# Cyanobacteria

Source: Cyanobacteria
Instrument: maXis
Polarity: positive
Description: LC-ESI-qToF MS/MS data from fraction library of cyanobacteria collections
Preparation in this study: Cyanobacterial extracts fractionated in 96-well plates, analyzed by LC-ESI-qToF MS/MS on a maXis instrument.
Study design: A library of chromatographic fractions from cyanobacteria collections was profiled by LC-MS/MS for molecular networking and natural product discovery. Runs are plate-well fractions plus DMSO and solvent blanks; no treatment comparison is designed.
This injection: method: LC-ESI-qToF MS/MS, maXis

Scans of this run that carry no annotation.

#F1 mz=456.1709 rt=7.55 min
ProductMz  Int. [%]
97.0721  8
138.0881  7
144.0960  7
166.0830  7
173.1253  7
199.1480  9
230.1697  8
265.9519  7
269.0803  8
282.2430  10
292.1854  15
301.1460  7
342.2094  7
350.1341  9
419.3526  10
425.3327  7
426.2937  7
436.1813  20
437.6904  8
454.1884  100
454.3881  38
454.4954  8

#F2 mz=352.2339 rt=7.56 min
ProductMz  Int. [%]
97.0995  31
128.1472  36
138.0351  32
162.9709  34
217.0663  29
264.1341  30
267.1538  25
273.1440  26
295.2858  33
304.2209  33
304.2800  32
308.1495  26
313.2963  28
330.2104  25
332.1711  29
332.2036  31
334.1790  55
335.3078  27
336.3072  35
350.2147  100
350.2719  28

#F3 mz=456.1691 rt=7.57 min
ProductMz  Int. [%]
119.0888  5
121.0955  5
145.0987  5
189.1565  4
196.0507  7
207.1732  5
232.1594  5
292.1903  15
312.2391  7
317.2285  7
343.2815  6
350.2219  5
407.3626  5
435.3217  6
437.1832  5
437.3354  7
438.1648  9
440.0042  5
454.1883  100
454.3434  6
454.3868  51
454.4961  6

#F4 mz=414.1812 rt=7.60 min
ProductMz  Int. [%]
114.0968  9
139.1107  8
143.0397  13
145.1046  10
147.1175  8
159.1168  10
162.0678  10
167.0567  8
181.0879  8
195.1004  11
209.1106  10
217.0929  9
217.1622  8
235.1294  18
235.1793  10
237.1224  15
253.1347  100
254.1381  20
255.1339  39
316.0859  9
411.3402  8
412.2773  14

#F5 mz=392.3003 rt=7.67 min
ProductMz  Int. [%]
97.1037  23
136.0782  20
137.0817  25
147.1201  21
149.0942  23
165.1152  22
220.1683  26
221.1773  88
221.2182  23
222.1809  100
223.1853  22
236.1643  70
250.1778  78
290.2101  42
291.2206  34
335.1701  22
360.1872  26
374.2986  53
376.0919  23
390.1833  20
390.2572  20
390.2969  23

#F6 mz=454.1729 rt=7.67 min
ProductMz  Int. [%]
98.1026  64
114.0906  57
124.9502  55
136.0735  53
163.1086  57
197.0726  56
201.1659  72
222.1191  53
263.1393  63
279.1476  59
281.1932  53
296.1011  53
298.1699  72
330.1569  61
398.2998  64
434.1011  60
434.2089  59
434.2864  80
436.1812  55
436.3336  100
451.2784  53
452.2073  53

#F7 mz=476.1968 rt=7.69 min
ProductMz  Int. [%]
95.0842  18
134.0515  19
149.0941  17
217.1223  15
228.9095  16
235.2007  18
260.1386  18
279.2106  15
324.1769  17
328.2967  16
348.2600  19
348.6538  16
354.2321  19
360.1944  17
381.3165  16
391.7407  16
400.2801  15
410.1601  24
468.3619  15
473.6620  16
474.1977  51
474.2780  100

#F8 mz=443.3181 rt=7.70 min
ProductMz  Int. [%]
120.0925  98
145.0966  98
159.1168  79
173.1334  73
187.1420  79
195.0881  69
200.1551  79
206.1178  81
210.1407  83
218.1941  69
227.1813  88
268.2292  69
333.2523  81
338.2244  100
360.3077  96
423.2751  69
425.3004  67
440.1813  58
440.3208  52
440.3934  98
441.1670  60
441.3395  62

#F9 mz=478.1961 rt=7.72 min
ProductMz  Int. [%]
476.2148  100

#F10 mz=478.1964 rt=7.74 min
ProductMz  Int. [%]
476.2147  100

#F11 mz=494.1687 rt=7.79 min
ProductMz  Int. [%]
162.0553  8
171.1228  8
203.1796  8
226.9506  7
239.1520  8
263.1010  7
283.1122  7
288.9180  19
293.1971  8
298.1562  9
336.3385  7
342.1624  7
354.1462  7
373.6756  9
377.7728  12
415.2227  8
455.3932  9
472.9090  8
474.3081  8
491.3071  11
492.1857  100
492.2773  11

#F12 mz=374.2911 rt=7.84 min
ProductMz  Int. [%]
111.1169  58
114.1055  84
121.9582  63
131.9585  56
163.1417  74
208.1664  68
210.1583  71
228.8828  58
238.2216  71
259.0807  81
259.2762  61
269.1791  58
273.1847  100
277.2159  71
304.8923  56
322.2738  60
333.9581  61
352.2426  71
353.1635  79
357.2547  65
371.1907  74

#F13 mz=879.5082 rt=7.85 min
ProductMz  Int. [%]
424.3189  100
425.3210  36
426.3228  10
476.2118  15
478.2112  14

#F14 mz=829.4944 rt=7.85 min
ProductMz  Int. [%]
97.1018  5
259.0904  5
273.1791  6
292.8876  5
347.2659  6
351.1303  5
374.3034  94
374.8156  5
375.3042  46
376.3159  8
380.1482  5
409.1520  5
424.3155  19
427.3271  6
428.2328  5
476.2132  59
477.2184  19
478.2118  100
479.2133  23
480.2155  9
520.2880  5
641.4073  5

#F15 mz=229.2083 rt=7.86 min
ProductMz  Int. [%]
93.0716  36
97.1056  57
103.0744  77
103.0990  32
109.0985  40
111.0832  33
117.0899  100
122.1076  36
125.0916  61
130.1606  39
135.1149  42
139.1113  60
142.0148  43
145.1198  80
153.1286  70
190.2260  31
191.1868  60
193.9278  38
195.1187  35
199.1230  43
205.9637  34
211.1691  32

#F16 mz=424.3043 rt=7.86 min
ProductMz  Int. [%]
90.9800  68
139.0381  50
205.1361  53
222.0923  79
222.8969  53
232.1583  57
232.1811  64
261.1187  47
267.1740  96
286.1880  72
288.1949  100
288.9117  53
316.2242  68
321.1452  53
332.1379  55
337.1808  64
349.2154  49
371.3115  49
379.2182  79
379.2479  61
422.2604  51
422.3106  53

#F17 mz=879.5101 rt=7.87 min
ProductMz  Int. [%]
103.0546  10
204.1339  12
236.9868  6
292.1788  7
344.1864  6
391.2841  9
402.1540  6
422.2481  9
422.3008  12
424.1890  7
424.3183  100
425.3207  44
426.3218  10
432.2740  6
476.2148  21
477.2186  6
478.2076  26
479.1926  8
513.3193  6
619.3099  7
747.3143  9
780.2280  7

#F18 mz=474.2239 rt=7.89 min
ProductMz  Int. [%]
104.9195  65
145.0987  72
232.1183  86
237.0598  100
260.1412  70
267.1703  68
274.1842  84
302.2071  61
349.6796  84
377.0204  72
389.1520  70
417.2111  72
442.1987  74
449.7814  77
453.2197  63
456.3564  65

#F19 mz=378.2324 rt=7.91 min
ProductMz  Int. [%]
98.0056  11
132.0883  13
140.0529  12
151.0466  12
157.1017  12
163.0647  12
179.0782  17
182.0979  25
265.1698  10
279.2131  11
289.1815  11
290.1970  17
306.1878  12
319.1890  11
332.2376  52
337.1998  10
348.1931  15
357.7196  11
360.2343  100
361.2352  43
361.2707  11
363.1837  11

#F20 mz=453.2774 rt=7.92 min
ProductMz  Int. [%]
103.1391  27
114.0894  100
125.0944  67
158.9833  33
159.1199  47
160.1222  29
161.1318  29
162.1409  30
166.1597  28
201.1614  41
217.1774  28
227.0264  42
265.1050  27
291.0833  32
298.1131  55
299.0989  33
301.0951  28
316.1246  54
318.1298  32
356.2899  35
357.2944  28
374.3049  79

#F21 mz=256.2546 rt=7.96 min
ProductMz  Int. [%]
107.0901  73
116.1063  71
143.8695  81
144.0056  74
173.0786  69
183.1423  77
188.9874  58
191.0066  68
191.1854  71
191.9485  71
208.1778  65
212.2060  68
214.9169  60
232.0887  65
236.9411  63
239.1398  69
246.1496  100
254.2561  71

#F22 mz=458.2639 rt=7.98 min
ProductMz  Int. [%]
114.0919  21
119.0840  5
123.1214  5
125.0980  8
139.1167  5
160.9780  13
204.1366  12
232.1656  13
250.1469  6
283.0852  7
288.1915  6
294.2439  6
318.1255  7
323.7972  5
332.4063  5
356.3067  5
374.3038  15
375.3086  8
399.2932  6
440.3643  10
455.2341  14
456.2282  100

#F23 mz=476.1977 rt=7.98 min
ProductMz  Int. [%]
157.0997  17
174.0250  20
175.0268  16
175.0742  15
220.0651  21
221.1500  20
223.1792  17
232.0703  17
262.1457  17
282.3222  19
325.1919  18
343.1901  20
364.2439  17
392.1703  20
397.1093  18
411.2896  16
418.2902  15
456.2215  15
474.2523  100
474.3221  15

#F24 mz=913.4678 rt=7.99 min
ProductMz  Int. [%]
445.0966  4
458.2793  100
459.2830  29
460.2789  34
461.2750  7
476.2118  22
476.4270  5
477.2142  7
478.2131  27
479.2132  11

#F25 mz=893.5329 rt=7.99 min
ProductMz  Int. [%]
458.2781  100
459.2837  39
460.2774  36
461.2786  11

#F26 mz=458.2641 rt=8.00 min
ProductMz  Int. [%]
77.9419  10
105.0727  7
109.1054  7
114.0911  35
149.1281  7
204.1307  7
232.1648  12
288.1813  7
318.1285  19
319.1366  9
325.2763  11
325.3175  7
359.2205  7
373.1637  7
374.3046  19
375.3059  14
412.8087  7
438.2200  9
439.3566  8
455.2286  11
455.3121  10
456.2309  100

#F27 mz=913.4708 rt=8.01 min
ProductMz  Int. [%]
193.1137  6
226.9474  7
325.8921  7
458.0641  8
458.2760  100
458.3580  8
458.4774  6
459.2820  32
459.3472  8
460.2777  33
461.2821  10
474.2123  7
476.2116  28
477.2184  13
477.2903  7
478.2098  45
479.2112  10
489.1954  7
510.2753  9
518.9397  7
577.7990  7
696.7388  7

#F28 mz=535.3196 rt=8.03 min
ProductMz  Int. [%]
123.0838  84
145.1016  73
148.0751  86
151.1107  77
190.9293  68
235.1092  68
263.0519  75
263.2004  80
325.2762  91
362.9155  79
393.1010  68
420.9197  70
435.9272  91
467.8021  70
477.4120  75
484.0802  100
487.3349  71
493.3347  88
494.5364  86
495.3955  70
498.1548  84
533.3291  91

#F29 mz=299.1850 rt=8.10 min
ProductMz  Int. [%]
125.1325  46
135.1138  46
149.0939  70
154.1696  60
166.1626  61
178.8709  61
183.1635  48
186.1521  56
190.9814  50
191.1383  50
197.1114  60
201.0853  55
205.1900  54
220.2100  53
235.1334  48
237.2186  56
238.2197  94
240.2610  49
256.2367  100
273.1540  64
297.0500  50
297.1804  46

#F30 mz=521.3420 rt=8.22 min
ProductMz  Int. [%]
107.0857  70
140.0678  70
166.0908  82
224.1140  82
242.0661  95
266.1729  88
275.2007  70
285.2995  66
293.1830  71
327.9215  77
329.6538  77
383.2621  68
384.8808  77
391.2089  70
408.4565  100
418.4038  79
451.2565  77
474.9708  70
489.7895  73
498.3411  68
518.3071  80
519.3640  89

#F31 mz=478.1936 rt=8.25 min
ProductMz  Int. [%]
111.0790  10
121.1062  11
131.0854  34
133.0627  10
135.1185  9
145.1020  22
159.1232  10
160.1177  13
161.1329  14
187.1489  11
193.1645  12
201.1642  44
215.1803  22
227.1814  10
313.2476  9
421.3453  100
422.3458  25
463.3450  10
464.3519  9
476.2096  79
476.3251  13
476.3748  9

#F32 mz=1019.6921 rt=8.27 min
ProductMz  Int. [%]
226.9418  7
277.1794  8
390.8517  8
437.2173  7
521.2510  9
521.3623  100
521.4171  12
521.4885  5
521.9692  7
522.3623  33
523.3720  5
564.7654  6
634.3497  6
673.0201  6
735.4686  7
813.4434  7
927.7769  6

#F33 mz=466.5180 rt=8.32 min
ProductMz  Int. [%]
126.0897  65
161.0990  84
171.1124  80
251.1207  64
287.1958  76
294.2750  76
312.2094  100
328.1563  80
353.2815  67
373.0482  65
411.1849  67
420.3078  67

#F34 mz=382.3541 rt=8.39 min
ProductMz  Int. [%]
219.1806  76
261.1223  80
272.0670  80
275.0627  100
281.1668  83
293.1906  83
299.2021  100
327.8395  91
329.2104  80
330.3417  89
335.2069  78

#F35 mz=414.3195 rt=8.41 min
ProductMz  Int. [%]
90.9744  77
171.0709  72
174.0148  77
181.0796  82
188.1020  95
252.2861  68
254.1421  65
263.1848  70
302.0803  70
304.2337  100
333.2093  61
334.8353  82
344.1942  65
347.8670  61
355.2111  75
381.2433  63
390.2066  63
394.2390  68
394.3741  88
395.6907  67
399.3654  72
409.7780  67

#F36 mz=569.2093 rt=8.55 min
ProductMz  Int. [%]
226.9492  100
231.9033  37
347.2427  36
362.9287  75
401.2479  41
458.8605  42
484.0403  36
551.4244  33
566.1836  36
567.3113  44

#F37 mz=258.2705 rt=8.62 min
ProductMz  Int. [%]
151.1086  81
180.9846  83
188.9820  71
194.1472  100
199.1319  81
207.1798  52
215.0426  90
220.1541  67
232.8811  71
256.2343  86
256.2585  65

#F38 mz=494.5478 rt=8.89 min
ProductMz  Int. [%]
172.0772  45
197.1259  33
209.0806  33
220.9372  33
226.9541  100
243.2852  34
271.2927  38
288.9262  84
310.3274  40
326.2304  34
330.8337  34
340.8458  36
343.8882  31
350.3214  37
356.8973  34
378.8609  43
396.3719  31
429.1559  39
451.3674  32
453.2003  32
453.3232  32
469.3668  48

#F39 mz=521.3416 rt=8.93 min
ProductMz  Int. [%]
129.0797  7
210.1091  5
224.1110  6
234.1552  6
260.1967  5
262.1845  7
270.8600  6
271.3253  6
301.2090  6
411.1205  5
461.2180  6
461.3383  100
462.3418  63
463.3518  15
464.3367  5
466.2670  8
478.3414  7
479.3500  22
480.3568  9
481.3491  8
518.8544  6
519.3619  9

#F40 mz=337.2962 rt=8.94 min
ProductMz  Int. [%]
127.1423  73
161.1470  94
163.1670  75
169.1886  83
183.0749  79
196.2158  90
238.1589  81
295.1996  94
296.1936  96
298.3177  73
304.2391  79
317.2127  100
335.2193  56

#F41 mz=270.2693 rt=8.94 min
ProductMz  Int. [%]
137.0970  57
141.0544  50
179.9857  51
190.1218  49
190.1850  49
191.9954  53
217.1313  100

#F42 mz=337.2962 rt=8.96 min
ProductMz  Int. [%]
125.1325  65
127.1488  35
139.1469  52
195.2198  37
197.2288  41
211.2412  38
213.2245  38
236.1355  32
256.1889  39
257.2508  100
276.2201  62
285.2252  39
294.2277  45
294.2711  43
294.3292  32
294.7361  39
303.2389  66
308.1268  32
312.2476  36
313.2011  38
314.2026  35
335.2242  80

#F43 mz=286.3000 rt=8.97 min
ProductMz  Int. [%]
130.1173  47
176.9383  51
241.1503  43
270.2833  56
284.2916  100
284.3311  46

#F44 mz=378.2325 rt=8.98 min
ProductMz  Int. [%]
127.0456  12
138.0406  13
146.0956  12
149.0316  23
158.9661  12
165.1226  12
178.0720  13
187.1501  12
215.1471  14
226.9490  17
231.1463  13
250.1624  17
301.2112  14
304.2105  31
308.1637  12
313.2074  20
331.2111  15
332.2038  100
333.2108  35
337.3248  14
350.2125  19
373.7327  14

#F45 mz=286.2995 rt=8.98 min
ProductMz  Int. [%]
90.9742  18
117.9924  17
135.0143  17
155.1845  17
168.9632  13
210.1232  15
212.8614  14
220.9346  11
229.1896  16
284.2945  100

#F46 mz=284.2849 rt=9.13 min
ProductMz  Int. [%]
96.0124  64
96.9371  53
100.0764  67
102.0887  87
103.0931  51
123.1127  54
130.1267  67
131.1299  62
139.1110  54
153.1264  99
171.1386  54
177.1691  57
178.1613  54
199.1683  53
231.1801  66
238.0761  74
247.2443  100
259.0936  53
265.2539  89
268.3056  57
273.1547  64
282.1889  54

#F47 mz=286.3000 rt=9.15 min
ProductMz  Int. [%]
111.1190  4
202.8678  4
219.8764  4
231.1861  4
243.1796  4
249.1879  8
268.3007  5
284.2946  100

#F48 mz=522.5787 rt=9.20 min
ProductMz  Int. [%]
158.9641  56
226.9523  44
239.1032  49
270.3178  49
284.1041  100
286.9704  51
293.2180  48
317.0395  39
332.2221  42
346.1655  44
349.2608  39
362.8824  41
375.2091  42
389.2443  37
461.3359  37
474.8033  41
519.3384  44
519.5440  35
519.8408  40
520.3500  40
520.5383  37
520.5880  99

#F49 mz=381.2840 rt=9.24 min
ProductMz  Int. [%]
107.9690  36
109.1030  70
147.9476  47
247.0053  44
255.0909  42
257.2220  38
279.2834  47
281.1859  37
305.2599  40
314.8483  38
316.3759  68
331.2130  39
334.1972  37
336.2087  37
339.1749  41
350.2719  42
363.1767  57
364.2813  45
373.2854  44
378.2404  100
379.2502  82
379.3131  41

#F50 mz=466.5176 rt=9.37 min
ProductMz  Int. [%]
105.0707  66
135.0538  62
141.1630  95
155.9915  81
177.1000  100
182.1899  69
204.1026  76
226.9535  69
226.9924  74
242.2800  74
243.2863  76
244.9735  60
370.9985  78
397.2318  62
403.2164  76
415.5024  83
431.9141  62
446.3742  69
458.1750  72

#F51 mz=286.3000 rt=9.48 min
ProductMz  Int. [%]
99.1186  36
213.1698  27
216.9232  35
220.9387  18
244.0059  27
268.2947  25
269.2280  23
269.3031  26
284.2973  100
284.3323  23

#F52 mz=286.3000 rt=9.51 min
ProductMz  Int. [%]
155.1825  25
158.9640  24
220.9379  58
243.1424  35
252.9156  25
268.2980  31
284.2960  100

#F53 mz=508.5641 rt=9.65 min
ProductMz  Int. [%]
226.9528  56
256.2585  91
256.2973  69
266.7361  90
284.2941  79
288.9295  66
306.2079  59
308.8886  60
339.3012  57
371.3294  57
375.8767  69
381.3023  100
410.6616  63
436.7437  66
437.3636  69
438.1591  68
461.3003  60
472.7675  81
472.8886  62
492.5617  56
506.1133  62
506.5680  81

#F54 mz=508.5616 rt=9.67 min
ProductMz  Int. [%]
190.0917  68
226.9505  100
230.9305  55
237.1127  63
242.2802  63
252.8838  71
256.2595  78
257.2641  58
270.3100  58
282.2924  55
285.3370  55
308.8984  58
322.3057  57
423.4640  66
447.3422  57
465.4680  55
468.9829  63
471.1114  65
474.3125  58
474.7982  100
492.4236  66
499.8405  92

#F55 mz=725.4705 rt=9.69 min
ProductMz  Int. [%]
158.9639  51
158.9814  47
226.9474  46
252.8806  49
320.8701  49
327.2017  54
338.1136  46
425.0957  44
488.4522  40
494.5592  45
522.3099  55
524.8228  43
592.8036  40
592.9005  44
593.2059  44
626.4385  43
649.3301  56
659.4059  43
681.5063  40
685.4388  29
686.4492  38
723.4844  100

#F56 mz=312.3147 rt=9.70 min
ProductMz  Int. [%]
107.9671  93
131.8647  70
193.1249  70
237.1555  74
276.9075  93
291.9000  72
292.2640  81
296.2566  70
300.9153  77
310.1340  75
310.3084  100

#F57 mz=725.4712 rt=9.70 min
ProductMz  Int. [%]
185.8836  43
201.1646  41
220.1567  44
220.9430  42
306.8936  42
362.9234  38
409.3224  38
466.4818  42
466.5291  46
517.3634  45
524.8237  100
544.8783  44
560.6760  36
567.0659  47
568.8589  36
645.7238  36
681.5122  85
682.5182  40
683.5220  47
702.5515  41
722.4633  36
723.3624  48

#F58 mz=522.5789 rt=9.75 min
ProductMz  Int. [%]
184.8904  46
196.9016  26
235.1361  28
253.8809  26
268.3232  34
270.3074  26
277.1418  23
288.9177  25
348.7162  23
388.8576  23
433.4074  24
456.8347  21
502.8826  22
518.8206  28
520.5806  100

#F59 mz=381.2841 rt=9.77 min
ProductMz  Int. [%]
130.0807  74
134.1041  72
134.9586  68
136.0057  66
145.1082  85
158.9608  74
182.9719  66
226.9498  85
235.1238  79
243.9707  98
244.9229  70
275.2035  66
280.1951  68
309.0582  68
316.8394  83
321.2584  68
347.2867  100
370.2272  66

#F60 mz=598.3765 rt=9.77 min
ProductMz  Int. [%]
109.9509  59
226.9516  100
258.9163  54
287.1476  45
294.9379  41
306.8891  58
318.8620  55
347.2681  49
358.2319  47
362.9226  33
486.8593  45
533.2866  50
533.3418  55
557.1873  50
562.3484  46
562.3862  51
563.3495  58
565.9507  59
580.2639  49
595.9214  45
